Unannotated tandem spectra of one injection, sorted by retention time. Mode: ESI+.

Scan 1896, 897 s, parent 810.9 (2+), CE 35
Ion m/z;relative abundance %
666.1;17
680.0;64
722.7;15
736.6;100
737.5;21
788.1;21
793.3;10
1164.6;18
1165.6;13
1221.6;9

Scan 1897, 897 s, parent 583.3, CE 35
Ion m/z;relative abundance %
470.3;7
496.3;5
521.6;5
522.5;6
539.3;100
540.4;31

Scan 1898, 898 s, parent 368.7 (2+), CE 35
Ion m/z;relative abundance %
315.8;3
351.4;5
360.4;100
361.4;7

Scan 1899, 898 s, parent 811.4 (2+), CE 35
Ion m/z;relative abundance %
666.0;15
679.8;42
680.6;35
722.7;16
736.7;100
737.6;18
788.2;18
1065.5;10
1164.6;19
1165.6;12

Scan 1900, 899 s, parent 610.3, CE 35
Ion m/z;relative abundance %
195.2;18
365.2;11
368.3;11
397.2;100
398.4;23
436.3;14
448.3;99
449.3;21
577.4;24
578.4;9

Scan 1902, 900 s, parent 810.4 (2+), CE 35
Ion m/z;relative abundance %
665.9;11
680.2;58
681.0;9
722.8;13
736.6;100
737.5;23
788.1;21
793.7;9
1164.6;17
1165.6;15

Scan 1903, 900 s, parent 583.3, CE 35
Ion m/z;relative abundance %
468.3;3
470.3;10
471.4;3
521.3;4
539.4;100
540.3;31

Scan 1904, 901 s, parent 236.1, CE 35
Ion m/z;relative abundance %
72.0;7
86.1;13
89.1;9
114.1;7
115.1;6
147.1;18
176.2;6
218.2;100
219.2;14

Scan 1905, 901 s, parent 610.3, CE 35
Ion m/z;relative abundance %
195.2;18
236.2;9
365.2;15
397.2;92
398.3;19
436.1;13
448.3;100
449.3;23
577.3;24
578.4;8

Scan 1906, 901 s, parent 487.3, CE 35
Ion m/z;relative abundance %
222.2;24
239.2;9
253.2;8
293.2;15
310.3;98
311.2;17
469.3;100
470.4;52
471.4;11
477.5;9

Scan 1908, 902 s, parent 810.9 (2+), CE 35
Ion m/z;relative abundance %
665.9;21
680.1;84
681.0;27
722.7;34
736.5;100
737.2;76
788.1;32
1164.6;32
1165.6;28
1221.6;19

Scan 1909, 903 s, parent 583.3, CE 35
Ion m/z;relative abundance %
440.3;4
468.3;4
470.3;9
471.3;3
521.3;6
539.4;100
540.4;37

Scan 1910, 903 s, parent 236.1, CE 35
Ion m/z;relative abundance %
72.0;7
86.2;7
89.1;10
114.1;8
115.2;6
147.1;18
176.2;7
218.2;100
219.2;16

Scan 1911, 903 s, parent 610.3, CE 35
Ion m/z;relative abundance %
195.1;19
365.3;17
368.2;13
396.6;13
397.3;93
398.2;26
436.3;15
448.3;100
449.3;28
577.3;28

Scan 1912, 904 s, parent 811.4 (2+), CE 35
Ion m/z;relative abundance %
666.2;34
679.9;51
680.6;62
722.6;20
736.4;100
737.1;91
788.2;35
1065.5;15
1164.6;31
1165.6;19

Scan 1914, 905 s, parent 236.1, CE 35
Ion m/z;relative abundance %
72.2;7
86.1;5
89.1;9
114.1;8
115.1;8
147.1;17
176.2;8
218.1;100
219.2;13

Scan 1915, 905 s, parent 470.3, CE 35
Ion m/z;relative abundance %
218.2;6
235.1;100
236.2;10

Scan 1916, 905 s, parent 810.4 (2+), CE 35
Ion m/z;relative abundance %
666.0;17
680.1;64
681.0;17
736.6;100
737.6;22
787.8;12
788.7;15
1065.7;13
1164.5;19
1165.7;13

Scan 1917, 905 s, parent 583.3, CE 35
Ion m/z;relative abundance %
468.4;3
470.5;8
521.4;5
539.4;100
540.5;30

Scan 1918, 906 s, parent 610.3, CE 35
Ion m/z;relative abundance %
195.1;14
236.3;7
365.2;12
368.3;10
397.2;100
398.2;23
436.2;11
448.2;89
449.3;26
577.4;23

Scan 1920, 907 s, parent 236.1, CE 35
Ion m/z;relative abundance %
72.1;6
86.2;5
89.0;11
114.1;8
115.1;7
147.1;17
176.3;8
218.2;100
219.3;14

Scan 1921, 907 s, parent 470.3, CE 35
Ion m/z;relative abundance %
218.2;6
235.2;100
236.2;9

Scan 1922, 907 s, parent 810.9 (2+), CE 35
Ion m/z;relative abundance %
666.7;17
680.1;100
681.1;15
722.5;19
736.4;94
737.1;86
788.6;15
1164.6;32
1165.6;19
1221.6;18

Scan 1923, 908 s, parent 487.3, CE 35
Ion m/z;relative abundance %
222.1;24
231.2;8
239.3;10
293.2;32
310.3;77
311.3;9
469.2;100
470.2;71
471.3;13
477.5;11

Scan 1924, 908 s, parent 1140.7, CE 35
Ion m/z;relative abundance %
1010.9;4
1081.6;100
1082.7;62
1083.7;26
1084.6;5
1121.8;40
1122.8;22
1123.8;12

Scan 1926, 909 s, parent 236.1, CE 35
Ion m/z;relative abundance %
72.0;7
86.2;8
89.1;10
114.1;8
115.1;7
147.0;19
176.2;8
218.2;100
219.2;15

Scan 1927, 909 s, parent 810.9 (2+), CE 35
Ion m/z;relative abundance %
666.2;21
680.1;60
681.0;12
722.7;13
736.6;100
737.6;15
1066.6;9
1164.6;18
1165.6;11
1221.7;9

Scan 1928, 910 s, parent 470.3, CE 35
Ion m/z;relative abundance %
218.2;5
235.2;100
236.3;9
461.7;6

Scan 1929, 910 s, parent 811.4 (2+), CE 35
Ion m/z;relative abundance %
666.2;17
680.1;58
681.2;10
722.7;19
736.6;100
737.6;24
788.2;15
1065.6;10
1164.5;20
1165.6;11

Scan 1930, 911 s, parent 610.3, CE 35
Ion m/z;relative abundance %
195.1;14
365.3;12
368.2;12
397.2;100
398.3;24
436.1;14
448.3;98
449.3;26
577.3;24
578.3;8

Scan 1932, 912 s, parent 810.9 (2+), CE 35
Ion m/z;relative abundance %
666.1;24
680.1;83
681.1;18
722.7;24
736.3;100
737.1;98
788.6;15
1164.6;27
1165.6;14
1222.6;17

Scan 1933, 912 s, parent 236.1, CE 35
Ion m/z;relative abundance %
72.1;6
86.1;37
89.2;9
114.1;8
115.1;6
147.1;18
176.1;5
218.2;100
219.3;11

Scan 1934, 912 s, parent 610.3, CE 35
Ion m/z;relative abundance %
195.2;18
365.3;12
368.4;9
397.3;100
398.3;26
436.2;15
448.2;96
449.2;28
577.3;25
578.4;10

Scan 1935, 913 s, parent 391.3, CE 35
Ion m/z;relative abundance %
149.1;100
167.1;23
279.0;24
325.6;33
326.4;11
352.6;12
376.0;13
381.4;6
382.6;10
383.3;6

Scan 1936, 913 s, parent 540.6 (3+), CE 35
Ion m/z;relative abundance %
491.6;24
498.0;11
509.9;19
520.0;5
521.9;4
523.4;5
583.2;5
680.0;12
736.4;100
737.1;99

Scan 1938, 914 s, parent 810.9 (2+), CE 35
Ion m/z;relative abundance %
666.1;24
680.1;86
681.0;16
736.5;100
737.1;77
788.2;23
1065.5;14
1164.5;30
1165.6;18
1221.6;14

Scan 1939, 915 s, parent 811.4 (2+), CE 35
Ion m/z;relative abundance %
666.1;12
680.1;52
681.1;9
723.2;9
736.6;100
737.6;22
787.9;12
1065.5;8
1164.5;18
1165.6;8

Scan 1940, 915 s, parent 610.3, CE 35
Ion m/z;relative abundance %
195.1;16
365.2;13
368.2;11
397.2;100
398.2;23
436.3;10
448.3;96
449.3;23
577.3;23
578.3;9

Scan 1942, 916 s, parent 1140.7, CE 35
Ion m/z;relative abundance %
1010.6;6
1053.5;6
1081.6;100
1082.7;72
1083.7;29
1084.7;5
1111.8;5
1121.6;39
1122.7;31
1123.7;7

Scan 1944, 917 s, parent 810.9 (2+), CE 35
Ion m/z;relative abundance %
666.1;31
679.8;59
680.5;66
722.4;15
736.3;94
737.2;100
788.1;28
1065.5;16
1164.6;35
1165.6;24

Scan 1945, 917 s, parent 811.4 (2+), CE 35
Ion m/z;relative abundance %
665.9;10
679.9;29
680.6;31
722.7;16
736.7;100
737.6;22
788.0;11
788.7;10
1164.6;18
1165.6;11

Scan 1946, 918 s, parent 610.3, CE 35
Ion m/z;relative abundance %
195.1;15
365.2;13
368.2;8
397.2;100
398.3;28
436.3;14
448.2;89
449.3;20
577.3;21
578.3;6

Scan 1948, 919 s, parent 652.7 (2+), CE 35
Ion m/z;relative abundance %
293.1;28
344.7;22
416.8;58
562.7;100
563.6;28
832.2;56
833.3;26
850.3;21
994.2;38
995.1;20

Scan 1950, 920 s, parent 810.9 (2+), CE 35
Ion m/z;relative abundance %
666.2;16
680.1;61
681.1;12
722.4;11
736.6;100
737.6;19
788.2;16
1164.6;16
1165.5;8
1221.6;9

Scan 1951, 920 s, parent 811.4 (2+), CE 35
Ion m/z;relative abundance %
666.1;18
680.1;61
681.1;11
722.9;17
736.6;100
737.6;19
788.2;18
793.5;10
1164.6;18
1165.5;10

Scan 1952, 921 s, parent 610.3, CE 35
Ion m/z;relative abundance %
195.2;14
236.3;8
365.2;12
397.3;100
398.3;24
436.2;12
448.2;88
449.2;20
577.3;23
578.4;9

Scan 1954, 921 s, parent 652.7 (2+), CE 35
Ion m/z;relative abundance %
293.2;35
335.9;27
416.8;44
417.5;19
498.0;30
562.9;100
832.1;62
850.3;23
994.3;35
995.2;14

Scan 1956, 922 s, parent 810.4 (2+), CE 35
Ion m/z;relative abundance %
665.9;17
666.6;17
680.1;94
681.1;20
736.4;100
737.2;98
788.1;27
1065.5;15
1164.5;35
1165.6;18

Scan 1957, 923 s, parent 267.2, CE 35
Ion m/z;relative abundance %
250.1;100
251.3;14

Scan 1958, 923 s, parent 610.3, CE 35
Ion m/z;relative abundance %
195.1;15
365.2;13
368.3;12
397.3;100
398.3;25
436.2;11
448.3;91
449.4;23
577.3;20
578.4;8

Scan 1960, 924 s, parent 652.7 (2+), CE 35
Ion m/z;relative abundance %
293.1;43
336.0;26
417.0;44
562.8;100
586.9;14
636.3;18
688.8;14
832.1;66
833.5;30
994.3;34

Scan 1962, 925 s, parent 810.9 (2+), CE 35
Ion m/z;relative abundance %
666.0;24
679.9;56
680.5;64
722.6;24
736.3;88
737.1;100
788.1;30
1164.6;32
1165.6;21
1221.6;14

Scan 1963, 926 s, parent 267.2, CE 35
Ion m/z;relative abundance %
249.1;12
250.2;100
251.2;14

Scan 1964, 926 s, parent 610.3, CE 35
Ion m/z;relative abundance %
195.1;16
236.2;11
365.3;11
368.2;9
397.2;100
398.3;24
436.2;15
448.3;79
449.4;20
577.3;22

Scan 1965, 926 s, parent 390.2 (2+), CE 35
Ion m/z;relative abundance %
130.1;4
265.7;5
317.3;11
325.9;100
326.7;6
352.9;28
353.7;4
381.9;5
504.3;14
505.3;5

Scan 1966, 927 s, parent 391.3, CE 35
Ion m/z;relative abundance %
130.1;4
149.0;14
265.9;5
279.0;3
317.3;9
325.8;100
326.9;11
352.7;21
353.4;12
381.6;5

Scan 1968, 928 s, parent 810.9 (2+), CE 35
Ion m/z;relative abundance %
666.2;13
680.1;44
681.0;12
722.7;13
736.7;100
737.6;11
787.9;10
788.6;12
1164.6;18
1165.6;15

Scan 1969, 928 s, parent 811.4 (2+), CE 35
Ion m/z;relative abundance %
666.1;18
680.1;54
681.0;14
722.7;17
736.6;100
737.6;20
788.1;15
1164.7;17
1165.7;10
1221.6;12

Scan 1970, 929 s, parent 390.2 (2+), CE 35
Ion m/z;relative abundance %
213.1;5
265.8;5
317.4;11
325.9;100
326.9;7
352.7;23
353.4;7
371.2;5
381.5;4
504.3;12

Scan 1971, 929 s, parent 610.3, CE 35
Ion m/z;relative abundance %
195.1;15
365.2;18
368.3;9
397.2;87
398.3;26
436.2;15
448.3;100
449.3;19
577.3;21
578.4;8

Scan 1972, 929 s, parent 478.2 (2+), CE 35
Ion m/z;relative abundance %
447.6;5
448.6;3
455.6;4
456.3;6
457.0;5
460.6;6
461.6;6
469.3;100
470.0;87
470.9;4

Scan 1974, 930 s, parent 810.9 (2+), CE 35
Ion m/z;relative abundance %
666.1;22
680.1;100
681.1;16
722.4;14
736.4;82
737.1;86
788.2;27
1065.6;13
1164.6;25
1165.6;17

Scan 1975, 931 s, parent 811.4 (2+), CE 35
Ion m/z;relative abundance %
666.1;16
679.8;33
680.5;34
722.6;19
736.6;100
737.6;23
788.2;20
793.6;10
1164.6;17
1165.6;12

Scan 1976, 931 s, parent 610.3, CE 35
Ion m/z;relative abundance %
195.1;15
303.2;10
365.2;12
368.2;10
397.3;99
398.3;25
436.1;13
448.2;100
449.2;21
577.3;24

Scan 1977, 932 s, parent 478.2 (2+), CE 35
Ion m/z;relative abundance %
456.3;4
461.4;3
469.5;100
470.3;17
471.0;3

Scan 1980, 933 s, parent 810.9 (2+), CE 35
Ion m/z;relative abundance %
666.1;16
680.1;56
681.1;13
722.6;13
736.6;100
737.6;14
788.1;14
1065.6;9
1164.5;16
1165.6;12

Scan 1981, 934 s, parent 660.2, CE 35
Ion m/z;relative abundance %
264.1;100
265.1;17
321.1;15
339.1;9
393.1;38
468.1;15
531.1;52
585.2;65
586.3;21
642.3;21

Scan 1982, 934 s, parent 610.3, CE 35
Ion m/z;relative abundance %
195.2;16
303.1;13
365.2;13
368.4;11
397.3;100
398.3;20
436.1;15
448.3;95
449.3;25
577.3;20

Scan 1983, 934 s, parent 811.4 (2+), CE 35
Ion m/z;relative abundance %
666.6;8
679.8;32
680.6;35
722.7;14
736.7;100
737.5;18
788.1;14
1065.5;7
1164.6;20
1165.6;12

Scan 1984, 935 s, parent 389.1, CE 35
Ion m/z;relative abundance %
121.1;15
195.2;27
213.1;97
297.2;9
323.7;5
324.7;21
325.6;24
352.0;10
352.8;11
371.1;100

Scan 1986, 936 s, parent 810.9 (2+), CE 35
Ion m/z;relative abundance %
666.0;22
680.1;100
681.1;20
722.7;28
736.4;91
737.1;91
788.1;30
1065.5;14
1164.5;35
1165.6;16

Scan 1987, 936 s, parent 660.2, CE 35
Ion m/z;relative abundance %
264.1;100
265.1;17
339.1;14
393.1;30
468.1;24
531.1;45
585.2;58
586.3;13
642.3;15
643.4;14

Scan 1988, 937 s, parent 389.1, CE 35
Ion m/z;relative abundance %
121.0;18
195.1;30
213.0;100
297.1;10
323.7;9
324.8;14
325.7;11
353.1;8
371.1;84
380.7;4

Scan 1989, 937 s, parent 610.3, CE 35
Ion m/z;relative abundance %
195.2;14
303.2;19
365.3;15
368.3;12
397.3;94
398.3;25
436.2;13
448.3;100
449.4;26
577.3;27

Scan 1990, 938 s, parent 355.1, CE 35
Ion m/z;relative abundance %
145.1;3
162.3;8
163.0;100

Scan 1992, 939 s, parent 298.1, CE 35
Ion m/z;relative abundance %
136.1;100
137.1;7
163.1;6

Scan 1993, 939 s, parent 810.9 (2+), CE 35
Ion m/z;relative abundance %
666.1;18
680.1;60
681.1;14
722.7;17
736.6;100
737.4;21
787.8;10
788.7;14
1164.6;20
1165.6;10

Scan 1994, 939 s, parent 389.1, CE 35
Ion m/z;relative abundance %
121.1;14
195.2;29
213.0;100
297.1;8
323.7;12
324.8;9
325.6;3
350.9;5
353.0;11
371.1;85

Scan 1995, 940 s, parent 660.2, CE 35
Ion m/z;relative abundance %
264.2;56
293.3;11
335.8;12
416.8;24
531.0;20
562.6;31
563.3;34
585.3;22
643.9;100
645.0;17

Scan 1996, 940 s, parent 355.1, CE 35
Ion m/z;relative abundance %
145.1;3
163.0;100

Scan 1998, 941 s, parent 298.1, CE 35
Ion m/z;relative abundance %
136.0;100
137.1;6
163.1;6

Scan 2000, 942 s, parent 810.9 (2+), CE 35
Ion m/z;relative abundance %
666.0;17
680.1;63
681.2;11
722.4;8
736.6;100
737.6;16
788.1;18
1164.5;21
1165.6;11
1221.5;8

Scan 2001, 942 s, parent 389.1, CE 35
Ion m/z;relative abundance %
121.1;15
195.1;33
213.0;99
297.0;10
323.9;18
324.9;27
351.9;7
353.0;11
371.2;100
380.4;5

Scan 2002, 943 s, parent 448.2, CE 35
Ion m/z;relative abundance %
259.2;100
260.3;15
284.2;50
301.2;62
302.2;17
319.2;28
406.2;45
407.2;10
430.2;40
431.3;20

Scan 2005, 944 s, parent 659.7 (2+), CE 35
Ion m/z;relative abundance %
293.2;23
335.9;15
416.9;41
562.9;80
643.7;100
644.4;65
832.2;44
833.1;25
994.2;28
995.2;16

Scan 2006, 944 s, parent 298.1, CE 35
Ion m/z;relative abundance %
136.1;100
137.1;6
163.0;6

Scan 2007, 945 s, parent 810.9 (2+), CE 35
Ion m/z;relative abundance %
666.1;37
680.1;100
722.3;16
723.1;20
736.5;100
737.1;76
788.3;24
1065.6;17
1164.6;38
1165.7;19

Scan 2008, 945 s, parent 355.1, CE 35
Ion m/z;relative abundance %
145.1;3
163.0;100

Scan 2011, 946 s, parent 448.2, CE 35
Ion m/z;relative abundance %
259.2;100
260.3;15
284.1;48
301.2;53
302.1;20
319.2;27
406.3;40
407.3;9
430.2;35
431.2;19

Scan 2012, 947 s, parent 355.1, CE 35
Ion m/z;relative abundance %
145.1;3
163.1;100

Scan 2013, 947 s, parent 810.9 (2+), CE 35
Ion m/z;relative abundance %
666.1;17
680.1;60
680.9;9
722.3;10
723.1;10
736.7;100
737.7;24
1065.6;10
1164.6;20
1165.6;14

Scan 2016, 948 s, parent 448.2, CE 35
Ion m/z;relative abundance %
259.2;100
260.2;15
277.2;9
284.2;44
301.2;59
302.2;18
319.2;28
406.2;40
430.3;41
431.3;17

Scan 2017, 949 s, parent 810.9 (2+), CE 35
Ion m/z;relative abundance %
666.1;15
680.1;59
681.1;16
722.7;11
736.6;100
737.5;16
787.9;10
788.7;10
1164.5;17
1165.6;12

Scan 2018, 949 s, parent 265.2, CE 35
Ion m/z;relative abundance %
89.1;7
114.2;10
115.2;10
152.2;7
177.1;94
178.1;9
206.1;21
248.2;100
249.3;14
255.9;5

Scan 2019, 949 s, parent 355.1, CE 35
Ion m/z;relative abundance %
145.0;4
163.0;100

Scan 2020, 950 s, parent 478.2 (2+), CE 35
Ion m/z;relative abundance %
456.3;3
469.5;100
470.4;10

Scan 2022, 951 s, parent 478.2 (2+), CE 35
Ion m/z;relative abundance %
456.5;5
469.5;100
470.4;12

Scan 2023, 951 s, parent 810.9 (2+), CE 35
Ion m/z;relative abundance %
666.1;21
680.1;71
681.1;12
722.5;13
736.6;100
737.5;14
787.9;12
788.6;12
793.2;12
1164.5;20

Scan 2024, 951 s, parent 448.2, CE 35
Ion m/z;relative abundance %
256.2;68
259.1;100
260.3;15
284.2;44
301.2;59
302.2;16
319.2;34
406.3;39
430.3;37
431.3;20

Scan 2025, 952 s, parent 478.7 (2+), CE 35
Ion m/z;relative abundance %
456.5;5
469.5;100
470.5;16

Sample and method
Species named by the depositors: Solanum melongena
MS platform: LTQ-FT (Thermo Fisher Scientific)
Sample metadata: cultivar: Senryounigou; tissue: peel of fruit; organism: Solanum melongena
Study: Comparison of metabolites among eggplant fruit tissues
